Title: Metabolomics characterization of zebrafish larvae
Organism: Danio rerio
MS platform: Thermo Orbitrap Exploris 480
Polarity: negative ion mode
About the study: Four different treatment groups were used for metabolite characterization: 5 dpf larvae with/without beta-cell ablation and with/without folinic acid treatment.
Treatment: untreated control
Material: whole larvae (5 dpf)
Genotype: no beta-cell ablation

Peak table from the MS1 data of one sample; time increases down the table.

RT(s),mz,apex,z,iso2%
145,178.051,1.0e5,-,-
145,378.196,9.1e4,-,-
145,253.075,9.0e4,-,-
145,182.119,8.4e4,-,-
145,771.517,7.5e4,-,-
145,420.116,7.5e4,-,-
145,243.036,7.2e4,-,-
145,720.469,6.9e4,-,-
145,173.025,6.5e4,-,-
145,237.113,5.7e4,-,-
145,333.207,5.7e4,-,-
146,354.059,1.2e5,-,-
146,135.045,7.5e4,-,-
147,79.030,4.5e5,-,-
147,154.991,3.2e5,-,-
147,172.958,3.1e5,-,-
147,146.025,2.7e5,-,-
147,318.022,2.6e5,-,-
147,269.249,2.6e5,-,-
147,150.002,2.3e5,-,-
147,503.208,1.6e5,1,-
147,156.987,1.4e5,-,-
147,232.925,1.2e5,-,-
147,278.107,9.9e4,-,-
147,387.203,7.5e4,-,-
147,401.218,7.5e4,-,-
147,141.017,7.5e4,-,-
147,745.503,6.2e4,-,-
147,804.482,5.7e4,-,-
147,240.045,5.6e4,-,-
147,158.939,5.6e4,-,-
147,830.610,5.3e4,-,-
147,308.154,4.9e5,1,-
147,375.202,3.4e5,1,-
147,297.171,2.1e5,1,-
147,231.008,1.6e5,-,-
147,307.264,1.1e5,-,-
147,830.497,9.9e4,1,-
147,334.133,8.7e4,-,-
147,201.113,7.3e4,-,-
